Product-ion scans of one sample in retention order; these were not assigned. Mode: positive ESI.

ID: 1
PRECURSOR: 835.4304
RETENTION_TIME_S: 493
(703.4354;0.01);(688.4433;0.02);(687.4455;0.10);(686.4409;0.45);(685.4370;1.00)
(176.9946;0.01);(175.0122;0.03);(173.0572;0.03);(104.9642;0.01)
END

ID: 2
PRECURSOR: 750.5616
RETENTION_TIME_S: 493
(703.4537;0.01);(687.4429;0.07);(686.4408;0.33);(685.4370;1.00);(88.0812;0.13)
END

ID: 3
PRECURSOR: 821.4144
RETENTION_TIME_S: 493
(704.4638;0.01);(703.4441;0.01);(688.4481;0.02);(687.4443;0.10);(686.4409;0.54)
(685.4371;1.00);(158.1319;0.07);(156.9669;0.01)
END

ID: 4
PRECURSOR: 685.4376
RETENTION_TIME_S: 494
(685.4370;1.00)
END

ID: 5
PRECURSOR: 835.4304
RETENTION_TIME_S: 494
(703.4501;0.01);(688.4472;0.02);(687.4424;0.12);(686.4398;0.51);(685.4365;1.00)
(175.0146;0.02);(173.0574;0.03)
END

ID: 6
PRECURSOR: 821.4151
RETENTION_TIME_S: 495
(703.4451;0.02);(688.4486;0.02);(687.4446;0.11);(686.4406;0.52);(685.4373;1.00)
(160.9968;0.01);(158.1323;0.06)
END

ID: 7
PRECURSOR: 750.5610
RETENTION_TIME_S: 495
(703.4496;0.01);(687.4446;0.06);(686.4413;0.33);(685.4371;1.00);(88.0813;0.11)
END

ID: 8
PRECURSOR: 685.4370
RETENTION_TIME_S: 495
(685.4365;1.00)
END

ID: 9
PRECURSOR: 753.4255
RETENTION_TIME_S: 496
(703.4502;0.01);(688.4453;0.02);(687.4427;0.12);(686.4396;0.51);(685.4365;1.00)
(88.0814;0.16)
END

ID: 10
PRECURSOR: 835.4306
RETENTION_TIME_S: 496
(703.4425;0.01);(688.4513;0.02);(687.4440;0.10);(686.4395;0.47);(685.4369;1.00)
(176.9902;0.01);(173.0565;0.02)
END

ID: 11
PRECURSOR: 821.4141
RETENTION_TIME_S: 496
(726.4628;0.01);(703.4424;0.01);(688.4547;0.01);(687.4431;0.11);(686.4393;0.48)
(685.4363;1.00);(158.1305;0.05)
END

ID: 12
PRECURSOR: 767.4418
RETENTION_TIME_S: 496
(753.2747;0.01);(688.4488;0.02);(687.4426;0.10);(686.4396;0.49);(685.4360;1.00)
(104.9648;0.01);(103.1039;0.03);(102.0987;0.42);(101.0415;0.03)
END

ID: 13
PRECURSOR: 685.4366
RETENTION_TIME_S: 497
(685.4364;1.00)
END

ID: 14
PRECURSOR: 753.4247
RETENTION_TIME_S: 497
(704.4440;0.01);(703.4450;0.01);(688.4509;0.02);(687.4424;0.13);(686.4399;0.53)
(685.4363;1.00);(89.0845;0.01);(88.0813;0.13)
END

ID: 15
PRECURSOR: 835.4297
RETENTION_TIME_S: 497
(688.4483;0.02);(687.4441;0.11);(686.4387;0.52);(685.4361;1.00);(176.9918;0.01)
(176.0448;0.01);(175.0130;0.01);(173.0565;0.02)
END

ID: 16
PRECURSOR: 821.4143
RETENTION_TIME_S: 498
(703.4476;0.01);(688.4447;0.02);(687.4413;0.13);(686.4404;0.51);(685.4363;1.00)
(158.1317;0.05)
END

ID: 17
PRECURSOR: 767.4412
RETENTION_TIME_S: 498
(726.4680;0.01);(703.4578;0.01);(688.4446;0.02);(687.4400;0.13);(686.4396;0.52)
(685.4363;1.00);(104.9637;0.03);(103.1025;0.03);(102.0988;0.43);(101.0413;0.02)
END

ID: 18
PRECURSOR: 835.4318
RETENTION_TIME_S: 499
(703.4468;0.01);(688.4464;0.02);(687.4442;0.11);(686.4418;0.48);(685.4375;1.00)
(176.9933;0.01);(176.0459;0.01);(175.0152;0.02);(173.0576;0.02)
END

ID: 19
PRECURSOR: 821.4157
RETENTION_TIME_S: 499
(688.4432;0.02);(687.4433;0.11);(686.4411;0.49);(685.4374;1.00);(158.1319;0.04)
(156.9680;0.01)
END

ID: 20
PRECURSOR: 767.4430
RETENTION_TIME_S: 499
(703.4508;0.02);(689.4515;0.01);(688.4414;0.01);(687.4465;0.11);(686.4406;0.52)
(685.4379;1.00);(104.9639;0.02);(103.1022;0.04);(102.0990;0.39);(101.0432;0.02)
END

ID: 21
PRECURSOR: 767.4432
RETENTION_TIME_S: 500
(726.4627;0.01);(703.4435;0.01);(688.4432;0.03);(687.4429;0.11);(686.4404;0.53)
(685.4383;1.00);(103.1021;0.03);(102.0991;0.37);(101.0415;0.01)
END

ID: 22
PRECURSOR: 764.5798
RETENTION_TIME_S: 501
(703.4521;0.02);(687.4456;0.07);(686.4407;0.36);(685.4380;1.00);(104.9648;0.01)
(103.1022;0.02);(102.0990;0.23);(101.0415;0.03)
END

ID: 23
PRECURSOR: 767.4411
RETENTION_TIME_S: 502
(726.4644;0.01);(704.4586;0.01);(703.4448;0.01);(688.4478;0.02);(687.4456;0.13)
(686.4401;0.50);(685.4365;1.00);(104.9648;0.02);(103.1029;0.03);(102.0991;0.36)
(101.0417;0.02)
END

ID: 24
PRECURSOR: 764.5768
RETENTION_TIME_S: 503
(726.4652;0.01);(703.4446;0.01);(687.4424;0.08);(686.4402;0.37);(685.4363;1.00)
(104.9656;0.02);(103.1029;0.02);(102.0987;0.28);(101.0411;0.02)
END

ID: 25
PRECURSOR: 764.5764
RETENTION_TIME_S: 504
(726.4647;0.01);(703.4462;0.02);(687.4460;0.08);(686.4406;0.33);(685.4368;1.00)
(104.9648;0.02);(103.1024;0.02);(102.0990;0.30);(101.0428;0.02)
END

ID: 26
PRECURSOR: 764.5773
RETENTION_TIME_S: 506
(703.4510;0.01);(687.4438;0.07);(686.4409;0.31);(685.4380;1.00);(103.1044;0.02)
(102.0991;0.25);(101.0423;0.04)
END

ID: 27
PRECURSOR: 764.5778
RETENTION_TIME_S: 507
(687.4408;0.07);(686.4410;0.38);(685.4368;1.00);(103.1018;0.03);(102.0993;0.28)
(101.0422;0.03)
END

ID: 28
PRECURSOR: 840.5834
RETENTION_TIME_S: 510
(840.5864;1.00);(837.5830;0.09);(837.3208;0.09);(786.5453;0.11);(757.5305;0.13)
(688.4440;0.17);(687.4471;0.81);(686.4393;0.59);(685.4377;0.29);(473.9718;0.10)
(254.9706;0.09);(240.9528;0.07);(176.9915;0.11);(176.0446;0.08)
END

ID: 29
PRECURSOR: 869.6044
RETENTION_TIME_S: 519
(869.6014;1.00);(866.5938;0.08);(866.3458;0.13);(866.0947;0.09);(865.8561;0.14)
(855.5894;0.07);(855.3465;0.10);(855.0898;0.09);(854.8439;0.19);(854.5951;0.08)
(840.3307;0.07);(570.7166;0.07);(551.3666;0.06);(493.3243;0.07)
END

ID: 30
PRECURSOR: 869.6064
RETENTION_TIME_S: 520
(869.6060;1.00);(866.6080;0.10);(866.3522;0.06);(866.0986;0.14);(865.8498;0.15)
(855.3464;0.10);(855.0880;0.11);(854.8406;0.11);(854.5882;0.11);(840.3447;0.06)
(787.0488;0.06);(571.0504;0.08);(513.0082;0.06);(493.3260;0.09)
END

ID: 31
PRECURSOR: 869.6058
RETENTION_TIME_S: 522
(869.6051;1.00);(866.3608;0.10);(866.1000;0.20);(865.8506;0.10);(855.3506;0.13)
(855.0975;0.13);(854.8401;0.22);(854.5916;0.07);(840.8405;0.08);(840.5759;0.09)
(840.3405;0.07);(570.7062;0.09);(467.3018;0.07);(435.2787;0.07)
END

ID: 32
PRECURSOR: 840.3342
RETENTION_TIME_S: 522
(840.3350;1.00);(837.3433;0.07);(703.4266;0.09);(699.4791;0.08);(687.4443;0.28)
(686.4420;0.45);(685.4374;0.15);(670.9645;0.08);(493.3275;0.07);(487.3223;0.08)
(474.3028;0.07);(415.9350;0.11);(254.9681;0.08);(172.9585;0.08)
END

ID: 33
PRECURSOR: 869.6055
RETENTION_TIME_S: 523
(869.6053;1.00);(866.3540;0.08);(866.1014;0.08);(865.8467;0.07);(855.5923;0.06)
(855.3434;0.08);(855.0922;0.11);(854.8464;0.10);(854.6014;0.11);(551.6967;0.06)
(493.3206;0.07);(474.3047;0.06);(473.9785;0.09);(435.2821;0.05)
END

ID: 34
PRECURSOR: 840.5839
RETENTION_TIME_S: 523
(840.5858;1.00);(837.5770;0.13);(688.4453;0.12);(687.4424;0.24);(686.4408;0.29)
(685.4415;0.08);(583.3819;0.09);(532.0206;0.18);(512.6682;0.11);(493.6546;0.12)
(474.3105;0.09);(438.7840;0.09);(435.2800;0.08);(415.9309;0.09)
END

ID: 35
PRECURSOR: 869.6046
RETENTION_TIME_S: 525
(869.6043;1.00);(866.3478;0.10);(866.1010;0.14);(865.8507;0.14);(855.5917;0.07)
(855.3432;0.14);(855.0938;0.20);(854.8456;0.13);(854.5979;0.10);(757.5119;0.10)
(551.6984;0.08);(532.3530;0.07);(532.0236;0.11);(512.6805;0.08)
END

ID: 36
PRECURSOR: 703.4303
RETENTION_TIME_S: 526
(703.4283;1.00);(701.4185;0.06);(700.6039;0.04);(607.3909;0.05);(559.5161;0.12)
(551.3181;0.06);(254.9676;0.06);(176.9918;0.05);(172.9602;0.09);(104.9648;0.07)
(64.9434;0.07)
END

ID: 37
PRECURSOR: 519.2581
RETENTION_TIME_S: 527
(519.2584;1.00);(517.4675;0.06);(517.3647;0.07);(516.3547;0.02);(445.3793;0.03)
(444.3752;0.07);(378.3249;0.02);(195.0806;0.02);(176.0434;0.04);(123.0910;0.06)
(104.9636;0.04);(90.9461;0.02)
END

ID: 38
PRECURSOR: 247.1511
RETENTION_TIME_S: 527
(165.0878;0.11);(148.0627;0.14);(125.0612;0.05);(124.0613;1.00);(107.0320;0.12)
(104.9998;0.05);(104.9641;0.08);(83.0301;0.07)
END

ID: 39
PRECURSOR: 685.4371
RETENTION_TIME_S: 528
(685.4368;1.00)
END

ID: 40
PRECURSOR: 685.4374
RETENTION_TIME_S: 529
(685.4368;1.00)
END

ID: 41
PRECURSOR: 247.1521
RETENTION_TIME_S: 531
(165.0919;0.15);(148.0645;0.20);(125.0631;0.05);(124.0604;1.00);(107.0331;0.08)
(83.0296;0.08)
END

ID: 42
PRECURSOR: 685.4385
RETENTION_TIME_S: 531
(685.4381;1.00)
END

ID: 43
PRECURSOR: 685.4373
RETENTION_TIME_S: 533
(685.4375;1.00)
END

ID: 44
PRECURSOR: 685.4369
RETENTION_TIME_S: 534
(685.4366;1.00);(519.2595;0.01)
END

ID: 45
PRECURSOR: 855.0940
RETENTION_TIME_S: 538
(855.0909;1.00);(853.4686;0.13);(851.8524;0.09);(851.5934;0.12);(841.3304;0.12)
(841.0939;0.15);(840.8303;0.38);(840.5803;0.34);(840.3297;0.44);(840.0799;0.28)
(687.4375;0.10);(612.4107;0.11);(512.6698;0.10);(473.9741;0.09)
END

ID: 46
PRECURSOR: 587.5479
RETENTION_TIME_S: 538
(587.5467;1.00);(585.5297;0.32);(584.5128;0.07);(529.8867;0.03);(521.2601;0.06)
(520.2614;0.24);(519.2578;0.60);(186.9771;0.08);(176.0436;0.04);(172.9583;0.06)
(104.9644;0.08);(90.9475;0.04)
END

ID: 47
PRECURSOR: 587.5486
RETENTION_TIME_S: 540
(587.5490;1.00);(585.5320;0.26);(584.5250;0.04);(521.2576;0.04);(520.2631;0.19)
(519.2590;0.60);(268.9857;0.03);(186.9742;0.03);(176.0467;0.03);(175.0122;0.03)
(172.9579;0.05);(123.0897;0.03);(104.9637;0.07);(90.9457;0.04)
END

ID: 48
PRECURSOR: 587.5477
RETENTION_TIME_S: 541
(587.5458;1.00);(585.5304;0.24);(585.4601;0.02);(584.5155;0.04);(521.2567;0.04)
(520.2620;0.21);(519.2573;0.70);(497.2671;0.03);(191.0117;0.03);(186.9740;0.03)
(176.0467;0.04);(172.9581;0.07);(160.9978;0.02);(104.9632;0.05)
END

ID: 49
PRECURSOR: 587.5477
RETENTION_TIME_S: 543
(587.5489;1.00);(585.5309;0.35);(584.5147;0.04);(521.2729;0.03);(520.2612;0.25)
(519.2585;0.74);(437.1843;0.02);(240.9454;0.02);(186.9768;0.05);(176.0444;0.02)
(172.9573;0.02);(158.9432;0.02);(132.9634;0.02);(104.9646;0.03)
END

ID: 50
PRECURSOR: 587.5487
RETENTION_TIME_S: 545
(587.5490;1.00);(585.5318;0.34);(584.5233;0.06);(584.3173;0.02);(521.2665;0.07)
(520.2617;0.32);(519.3369;0.02);(519.2588;0.74);(214.9497;0.03);(186.9779;0.03)
(176.0453;0.02);(172.9599;0.04);(148.9034;0.03);(104.9638;0.06)
END

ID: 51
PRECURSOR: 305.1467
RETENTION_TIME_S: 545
(305.1456;1.00);(303.1368;0.07);(172.9583;0.07);(104.9650;0.49);(90.9454;0.19)
END

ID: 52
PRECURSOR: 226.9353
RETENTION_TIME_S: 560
(158.9406;0.12);(148.0646;0.04);(124.0611;0.06);(107.0350;0.07);(90.9459;1.00)
END

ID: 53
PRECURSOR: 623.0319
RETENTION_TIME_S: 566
(623.0321;0.76);(558.0145;0.34);(541.0062;0.09);(540.0043;1.00);(477.9844;0.38)
(475.9893;0.22);(457.9773;0.09);(455.9821;0.21);(415.9670;0.14);(413.9706;0.16)
(393.9634;0.24);(351.9508;0.11);(331.9434;0.15);(289.9310;0.08)
END

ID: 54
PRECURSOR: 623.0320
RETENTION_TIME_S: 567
(623.0317;0.73);(558.0154;0.32);(541.0058;0.10);(540.0031;1.00);(477.9851;0.39)
(475.9892;0.24);(457.9800;0.08);(455.9821;0.22);(415.9656;0.16);(413.9706;0.16)
(393.9627;0.32);(351.9512;0.09);(331.9438;0.12);(289.9304;0.07)
END

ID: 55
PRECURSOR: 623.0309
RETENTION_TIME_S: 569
(623.0311;0.75);(558.0146;0.35);(541.0087;0.08);(540.0035;1.00);(477.9861;0.38)
(475.9880;0.26);(457.9775;0.08);(455.9822;0.19);(415.9656;0.14);(413.9717;0.17)
(393.9635;0.23);(351.9520;0.09);(331.9446;0.14);(289.9305;0.06)
END

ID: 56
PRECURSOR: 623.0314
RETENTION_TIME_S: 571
(623.0312;0.71);(558.0147;0.34);(541.0078;0.09);(540.0029;1.00);(477.9839;0.43)
(475.9883;0.23);(457.9812;0.08);(455.9826;0.21);(415.9652;0.17);(413.9699;0.15)
(393.9631;0.25);(351.9512;0.10);(331.9437;0.13);(289.9310;0.08)
END

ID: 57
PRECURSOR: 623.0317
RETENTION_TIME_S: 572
(623.0317;0.78);(558.0143;0.31);(541.0063;0.07);(540.0041;1.00);(477.9855;0.40)
(475.9898;0.23);(457.9782;0.07);(455.9828;0.19);(415.9669;0.15);(413.9713;0.15)
(393.9644;0.23);(351.9517;0.10);(331.9438;0.14);(289.9317;0.07)
END

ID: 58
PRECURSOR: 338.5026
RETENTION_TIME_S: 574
(292.9735;0.59);(274.9618;0.43);(256.9506;0.42);(244.1498;0.51);(217.1168;0.17)
(147.0887;0.34);(130.0601;0.25);(129.0770;0.34);(120.0542;0.15);(116.9580;0.14)
(110.0435;1.00);(98.9462;0.34);(84.0491;0.23);(70.0315;0.27)
END

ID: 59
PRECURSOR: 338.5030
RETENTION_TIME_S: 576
(292.9731;0.66);(274.9626;0.33);(256.9502;0.36);(244.1507;0.36);(217.1156;0.14)
(147.0897;0.31);(139.0985;0.11);(130.0608;0.15);(129.0768;0.22);(120.0547;0.20)
(110.0433;1.00);(98.9467;0.33);(84.0494;0.24);(70.0310;0.22)
END

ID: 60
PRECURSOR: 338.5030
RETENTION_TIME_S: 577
(292.9733;0.45);(274.9633;0.30);(256.9507;0.24);(244.1507;0.45);(240.1139;0.13)
(217.1150;0.16);(147.0895;0.20);(130.0609;0.20);(129.0770;0.26);(120.0536;0.10)
(110.0440;1.00);(98.9465;0.29);(84.0499;0.19);(70.0319;0.15)
END

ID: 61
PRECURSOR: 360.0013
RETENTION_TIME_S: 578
(317.0488;0.06);(292.9726;1.00);(274.9610;0.49);(256.9513;0.46);(252.9575;0.18)
(250.9612;0.07);(234.9460;0.11);(216.9319;0.12);(194.9285;0.06);(130.9742;0.08)
(116.9593;0.08);(110.0426;0.17);(98.9455;0.19);(86.0671;0.06)
END

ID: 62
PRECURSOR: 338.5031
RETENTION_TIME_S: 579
(292.9727;0.34);(274.9622;0.28);(256.9508;0.28);(244.1504;0.45);(226.1363;0.13)
(217.1188;0.15);(147.0884;0.22);(130.0605;0.20);(129.0778;0.22);(120.0538;0.14)
(110.0434;1.00);(98.9470;0.23);(84.0494;0.23);(70.0315;0.23)
END

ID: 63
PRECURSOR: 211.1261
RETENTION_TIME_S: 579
(211.1249;0.27);(183.1297;0.15);(156.0517;0.13);(154.0507;0.45);(150.9458;0.13)
(138.1036;0.33);(114.0628;0.21);(110.0439;1.00);(98.9466;0.19);(98.0306;0.44)
(93.0154;0.20);(90.8730;0.14);(83.0285;0.12);(70.0319;0.56)
END

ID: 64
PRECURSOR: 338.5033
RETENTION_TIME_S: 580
(292.9738;0.39);(274.9587;0.20);(256.9505;0.17);(249.1186;0.11);(244.1487;0.33)
(226.1371;0.12);(217.1153;0.11);(147.0896;0.20);(129.0762;0.25);(120.0540;0.14)
(110.0433;1.00);(98.9467;0.21);(84.0500;0.11);(70.0315;0.18)
END

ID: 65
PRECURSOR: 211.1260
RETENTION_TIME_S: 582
(211.1261;0.23);(183.1281;0.11);(162.0796;0.18);(156.0548;0.26);(154.0503;0.29)
(138.1030;0.34);(132.9334;0.13);(114.0644;0.12);(110.0433;1.00);(98.0312;0.44)
(93.0149;0.19);(83.0285;0.21);(81.0151;0.10);(70.0316;0.54)
END

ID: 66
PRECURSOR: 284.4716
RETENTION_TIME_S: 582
(253.1151;0.07);(235.1037;0.30);(231.1061;0.08);(228.1285;0.14);(217.0907;0.13)
(211.1020;0.50);(207.1067;0.09);(169.0765;0.11);(162.0790;0.07);(156.0546;0.37)
(152.0483;0.07);(110.0435;1.00);(98.9467;0.08);(70.0317;0.14)
END

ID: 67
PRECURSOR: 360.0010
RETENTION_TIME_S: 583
(317.0482;0.12);(292.9726;1.00);(274.9606;0.47);(256.9507;0.45);(252.9550;0.11)
(216.9333;0.09);(191.0033;0.11);(130.9756;0.12);(129.0764;0.15);(120.0550;0.14)
(116.9594;0.14);(110.0428;0.40);(98.9456;0.21);(84.0498;0.10)
END

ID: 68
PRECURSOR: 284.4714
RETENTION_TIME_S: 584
(235.1018;0.36);(228.1283;0.16);(217.0930;0.10);(211.1015;0.58);(207.1085;0.09)
(185.0827;0.09);(169.0760;0.12);(166.0390;0.09);(162.0793;0.12);(156.0535;0.51)
(152.0469;0.08);(110.0432;1.00);(98.9459;0.07);(70.0324;0.12)
END

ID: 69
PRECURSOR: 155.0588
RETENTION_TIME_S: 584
(155.0595;0.24);(150.9449;0.21);(142.9290;0.07);(132.9330;0.30);(127.0635;0.11)
(109.0487;0.08);(108.9303;0.05);(99.0612;0.09);(98.9452;0.14);(90.9178;0.23)
(82.0325;0.07);(72.9043;1.00);(70.9248;0.18);(70.0314;0.21)
END

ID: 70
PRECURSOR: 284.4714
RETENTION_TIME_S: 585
(235.1022;0.35);(228.1291;0.13);(211.1019;0.42);(207.1066;0.09);(185.0837;0.08)
(169.0771;0.08);(166.0386;0.08);(162.0808;0.10);(156.0538;0.54);(138.0432;0.07)
(111.0472;0.07);(110.0437;1.00);(98.9457;0.08);(70.0316;0.22)
END

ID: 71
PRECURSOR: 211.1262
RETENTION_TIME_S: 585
(211.1268;0.21);(183.1288;0.10);(162.0806;0.07);(156.0540;0.13);(154.0506;0.28)
(138.1034;0.21);(114.0643;0.07);(110.0440;1.00);(98.0299;0.16);(95.0319;0.07)
(93.0151;0.23);(86.0650;0.10);(83.0282;0.15);(70.0317;0.21)
END

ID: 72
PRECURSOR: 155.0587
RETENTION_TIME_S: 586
(155.0601;0.21);(150.9462;0.27);(132.9333;0.29);(127.0633;0.13);(109.0465;0.13)
(98.9472;0.08);(98.0305;0.08);(90.9169;0.25);(85.0073;0.10);(81.0110;0.07)
(72.9039;1.00);(70.9247;0.20);(70.9092;0.09);(70.0312;0.25)
END

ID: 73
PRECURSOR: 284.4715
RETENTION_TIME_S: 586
(253.1148;0.07);(235.1027;0.27);(231.1085;0.07);(228.1296;0.15);(211.1013;0.44)
(207.1053;0.15);(185.0818;0.09);(169.0772;0.09);(162.0799;0.10);(156.0540;0.56)
(112.0596;0.07);(111.0462;0.07);(110.0435;1.00);(70.0321;0.12)
END

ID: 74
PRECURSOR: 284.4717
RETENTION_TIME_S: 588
(253.1145;0.07);(235.1022;0.24);(228.1276;0.10);(217.0917;0.07);(212.1044;0.07)
(211.1008;0.51);(207.1053;0.10);(185.0822;0.09);(169.0803;0.07);(162.0819;0.08)
(156.0540;0.46);(152.0479;0.08);(110.0433;1.00);(70.0311;0.10)
END

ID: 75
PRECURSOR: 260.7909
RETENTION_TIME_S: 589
(235.1039;0.15);(194.9983;0.11);(176.9870;0.09);(162.0783;0.05);(156.0538;0.28)
(152.9830;0.08);(134.9713;0.12);(130.9760;0.14);(116.9587;0.36);(112.0583;0.05)
(111.0481;0.06);(110.0433;0.64);(98.9459;1.00);(70.0324;0.09)
END

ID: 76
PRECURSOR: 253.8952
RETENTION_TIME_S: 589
(231.1077;0.19);(176.0986;0.11);(173.9630;0.14);(156.0553;0.37);(155.9518;0.09)
(150.9458;0.17);(132.9346;0.25);(129.0764;0.17);(111.0450;0.09);(110.0433;1.00)
(98.9463;0.20);(84.0490;0.17);(83.0292;0.08);(70.0310;0.16)
END

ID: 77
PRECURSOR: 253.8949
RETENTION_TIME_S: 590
(231.1085;0.28);(176.0984;0.15);(173.9642;0.16);(156.0536;0.49);(155.9511;0.17)
(150.9465;0.12);(132.9343;0.11);(129.0771;0.13);(112.0584;0.10);(110.0434;1.00)
(98.9474;0.17);(84.0498;0.17);(83.0282;0.10);(70.0317;0.27)
END

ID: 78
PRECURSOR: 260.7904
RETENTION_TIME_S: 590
(235.1008;0.13);(207.1057;0.13);(194.9973;0.08);(162.0807;0.11);(158.9769;0.06)
(156.0542;0.22);(148.9885;0.08);(134.9725;0.15);(130.9766;0.13);(116.9591;0.31)
(112.0590;0.10);(110.0435;0.64);(98.9462;1.00);(70.0316;0.14)
END

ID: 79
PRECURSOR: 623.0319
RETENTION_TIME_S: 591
(623.0318;0.76);(558.0147;0.34);(541.0065;0.09);(540.0040;1.00);(477.9855;0.42)
(475.9892;0.24);(457.9790;0.08);(455.9831;0.21);(415.9666;0.14);(413.9709;0.18)
(393.9644;0.26);(351.9514;0.10);(331.9440;0.14);(289.9311;0.08)
END

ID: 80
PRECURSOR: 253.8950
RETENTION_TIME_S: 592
(231.1079;0.26);(176.0971;0.23);(173.9634;0.12);(156.0554;0.45);(155.9516;0.19)
(150.9452;0.17);(132.9344;0.15);(130.9763;0.12);(129.0762;0.11);(112.0584;0.08)
(110.0438;1.00);(98.9451;0.12);(84.0497;0.29);(70.0319;0.14)
END

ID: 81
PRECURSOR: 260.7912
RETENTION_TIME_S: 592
(235.1058;0.23);(207.1064;0.16);(194.9995;0.12);(176.9893;0.14);(162.0810;0.14)
(158.9751;0.11);(156.0544;0.32);(152.9839;0.11);(148.9887;0.12);(134.9717;0.25)
(116.9590;0.46);(110.0434;0.89);(98.9460;1.00);(70.0316;0.15)
END

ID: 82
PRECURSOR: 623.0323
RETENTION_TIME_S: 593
(623.0314;0.72);(558.0151;0.35);(541.0070;0.10);(540.0038;1.00);(477.9848;0.42)
(475.9898;0.27);(457.9791;0.07);(455.9831;0.25);(415.9662;0.16);(413.9712;0.17)
(393.9634;0.27);(351.9519;0.11);(331.9438;0.17);(289.9324;0.10)
END

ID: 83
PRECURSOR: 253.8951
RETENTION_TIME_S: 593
(231.1069;0.29);(221.1217;0.08);(176.0966;0.17);(173.9632;0.20);(156.0539;0.42)
(155.9511;0.23);(150.9461;0.19);(132.9319;0.21);(129.0762;0.12);(110.0435;1.00)
(98.9467;0.10);(93.0158;0.10);(84.0495;0.26);(70.0316;0.23)
END

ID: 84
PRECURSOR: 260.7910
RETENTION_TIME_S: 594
(235.1007;0.12);(195.0006;0.09);(176.9873;0.10);(166.0380;0.06);(158.9751;0.09)
(156.0544;0.37);(152.9845;0.06);(148.9894;0.08);(134.9717;0.13);(130.9781;0.09)
(116.9593;0.44);(110.0436;0.59);(98.9460;1.00);(70.0315;0.08)
END

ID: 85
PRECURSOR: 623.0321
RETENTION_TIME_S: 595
(623.0318;0.74);(558.0152;0.34);(541.0057;0.08);(540.0034;1.00);(477.9857;0.37)
(475.9896;0.27);(457.9796;0.08);(455.9817;0.22);(415.9661;0.15);(413.9695;0.17)
(393.9637;0.26);(351.9510;0.10);(331.9442;0.13);(289.9316;0.09)
END

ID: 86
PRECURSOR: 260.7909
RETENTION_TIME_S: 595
(235.1030;0.19);(207.1077;0.13);(195.0001;0.07);(162.0811;0.07);(158.9734;0.07)
(156.0539;0.32);(152.9828;0.08);(148.9893;0.07);(134.9726;0.16);(130.9758;0.12)
(116.9590;0.35);(110.0436;0.67);(98.9460;1.00);(70.0325;0.13)
END

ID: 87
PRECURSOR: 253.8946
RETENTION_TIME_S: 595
(231.1081;0.31);(183.1257;0.09);(176.0977;0.20);(173.9658;0.18);(156.0540;0.42)
(155.9513;0.10);(150.9475;0.18);(132.9337;0.23);(112.0592;0.17);(110.0439;1.00)
(98.9455;0.21);(95.0300;0.09);(84.0502;0.17);(70.0323;0.20)
END

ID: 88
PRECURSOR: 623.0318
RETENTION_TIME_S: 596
(623.0319;0.73);(558.0148;0.36);(541.0070;0.09);(540.0041;1.00);(477.9850;0.40)
(475.9886;0.26);(457.9783;0.07);(455.9829;0.23);(415.9668;0.16);(413.9712;0.16)
(393.9634;0.26);(351.9522;0.11);(331.9436;0.16);(289.9316;0.09)
END

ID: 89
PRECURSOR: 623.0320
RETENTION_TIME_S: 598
(623.0319;0.73);(558.0151;0.32);(541.0044;0.09);(540.0038;1.00);(477.9851;0.39)
(475.9890;0.24);(455.9821;0.21);(415.9655;0.15);(413.9695;0.16);(393.9640;0.26)
(353.9465;0.06);(351.9509;0.09);(331.9433;0.13);(289.9316;0.08)
END

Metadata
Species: Paenibacillus
Acquired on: impact HD
This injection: treatment: coffee extract; medium: Nutrient Broth; material: bacterial culture extract; time: 48 h
Study: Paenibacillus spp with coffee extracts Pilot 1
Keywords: Paenibacillus, Coffee
